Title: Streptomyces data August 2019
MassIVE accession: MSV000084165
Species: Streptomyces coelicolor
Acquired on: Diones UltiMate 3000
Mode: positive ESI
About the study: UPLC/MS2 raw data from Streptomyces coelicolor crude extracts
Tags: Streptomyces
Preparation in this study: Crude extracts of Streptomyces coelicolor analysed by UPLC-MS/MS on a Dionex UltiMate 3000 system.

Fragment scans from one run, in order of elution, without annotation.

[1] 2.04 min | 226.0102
72.938 6
85.060 4
90.948 5
111.968 14
113.964 12
114.956 5
115.965 5
116.972 5
117.980 37
129.979 10
131.974 11
132.967 4
139.987 5
140.993 71
143.959 4
156.988 66
159.004 100
161.969 38
174.999 54
179.979 7
184.983 49
202.994 92
208.133 5

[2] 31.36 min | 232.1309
72.082 9
85.059 6
86.097 24
145.047 9
168.138 16
172.022 9
172.076 7
186.091 9
186.147 10
194.040 7
232.130 100

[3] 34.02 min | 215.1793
57.071 6
81.070 5
86.097 7
95.086 16
96.903 5
109.101 6
117.070 5
119.086 10
127.075 8
128.107 8
131.086 11
132.102 7
133.101 7
141.091 10
145.101 7
147.117 8
159.116 15
169.086 9
169.931 6
173.133 21
215.179 100

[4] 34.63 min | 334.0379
204.028 5
260.001 6
288.032 100
334.038 50

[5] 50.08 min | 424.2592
107.885 4
262.178 5
357.215 10
378.253 4
392.230 14
406.252 5
424.262 100

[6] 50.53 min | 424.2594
57.035 4
110.096 4
128.132 3
206.189 5
331.236 5
357.216 13
392.233 12
406.251 6
424.262 100

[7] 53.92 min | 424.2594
110.097 5
124.928 4
206.192 5
315.170 5
319.752 4
364.237 9
378.252 7
392.232 11
397.997 4
406.206 7
424.264 100

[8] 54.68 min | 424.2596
57.034 7
84.104 5
108.035 4
110.097 8
134.986 6
142.096 5
159.798 5
160.809 4
206.189 7
215.250 5
315.167 10
364.235 6
378.252 9
384.328 5
392.232 11
406.248 11
424.266 100

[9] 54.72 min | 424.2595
57.034 4
91.883 6
110.097 8
198.947 5
206.190 5
315.169 10
364.237 7
392.232 13
424.266 100

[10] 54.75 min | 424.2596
81.100 5
103.944 4
108.966 5
110.097 10
157.123 7
191.081 5
206.190 6
270.074 5
288.192 5
290.131 6
317.722 5
378.254 7
392.232 11
406.249 7
412.411 6
424.265 100

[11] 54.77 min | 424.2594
57.035 39
58.933 27
103.038 32
103.867 36
110.096 57
206.189 44
290.126 43
378.252 57
392.231 100

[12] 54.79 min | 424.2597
57.034 63
71.955 30
103.004 34
110.097 61
206.190 57
287.034 39
290.128 100
320.171 44
364.237 58
392.231 71
406.249 48

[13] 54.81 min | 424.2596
110.097 42
225.903 35
226.190 29
285.692 32
290.128 100
392.232 64
406.252 51

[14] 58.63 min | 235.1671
76.878 5
175.148 6
189.090 49
217.085 100
235.166 33

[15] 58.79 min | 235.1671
85.915 5
175.148 8
189.090 50
217.085 100
235.166 38

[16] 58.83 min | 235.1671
171.079 5
189.090 46
217.085 100
217.157 5
235.166 43

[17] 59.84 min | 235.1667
91.876 8
189.091 45
201.216 5
217.085 100
235.166 62

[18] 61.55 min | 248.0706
139.056 3
145.064 4
165.066 3
248.070 100

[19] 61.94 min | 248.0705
145.064 3
248.070 100

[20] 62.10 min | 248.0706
89.049 3
145.064 3
226.944 3
248.070 100

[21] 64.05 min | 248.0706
156.137 1
220.111 2
248.070 100

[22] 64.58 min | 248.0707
59.937 2
91.883 3
98.059 2
182.908 2
248.070 100

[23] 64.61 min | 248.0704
220.111 4
221.810 3
248.070 100

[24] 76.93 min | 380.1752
235.122 7
253.132 100
281.127 21
380.174 28

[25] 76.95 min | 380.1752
235.122 7
253.132 100
281.127 21
380.174 31

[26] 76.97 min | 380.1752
235.122 7
253.132 100
281.127 21
380.174 30

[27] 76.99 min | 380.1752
235.122 6
253.132 100
281.128 22
380.174 32

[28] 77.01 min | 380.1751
235.122 7
253.132 100
281.127 23
380.174 32

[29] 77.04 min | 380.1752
235.122 6
253.132 100
281.127 22
380.174 31

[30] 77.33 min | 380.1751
235.122 6
253.132 100
281.127 18
380.174 34

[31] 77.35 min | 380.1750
235.122 7
253.133 100
281.128 25
380.174 32

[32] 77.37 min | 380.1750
235.122 6
253.132 100
281.127 24
380.174 35

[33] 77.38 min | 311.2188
57.070 7
95.085 7
136.123 6
148.961 6
209.116 12
223.875 6
237.111 9
311.215 100

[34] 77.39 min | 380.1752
235.122 6
253.132 100
281.127 21
380.174 31

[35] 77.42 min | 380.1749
235.122 7
253.132 100
281.127 21
380.174 31

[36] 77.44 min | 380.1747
235.122 6
253.132 100
281.127 23
380.174 31

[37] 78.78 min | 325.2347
81.070 7
95.049 24
95.086 7
96.052 8
105.045 19
106.048 7
219.103 9
220.107 12
282.203 7
325.230 100

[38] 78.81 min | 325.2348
66.005 3
95.049 11
95.086 3
96.053 3
105.044 7
106.039 3
219.102 4
220.105 6
275.853 3
296.759 3
325.232 100

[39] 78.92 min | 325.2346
95.050 27
95.086 9
96.053 11
105.045 17
194.843 8
220.107 13
232.095 9
233.105 8
325.230 100

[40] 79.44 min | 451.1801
232.111 66
359.129 37
423.184 13
451.177 100

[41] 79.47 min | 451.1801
232.111 100
359.129 34
423.184 4

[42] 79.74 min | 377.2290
57.071 100
100.076 15
156.138 43

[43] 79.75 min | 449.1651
101.962 7
113.096 7
344.970 7
449.164 100

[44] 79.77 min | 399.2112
57.071 46
106.875 6
156.139 10
399.209 100

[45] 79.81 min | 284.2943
150.999 6
251.197 6
284.293 100

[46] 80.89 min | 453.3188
52.353 5
60.484 5
65.559 6
68.658 7
99.385 7
100.795 7
107.791 6
108.780 7
381.737 8
453.317 100
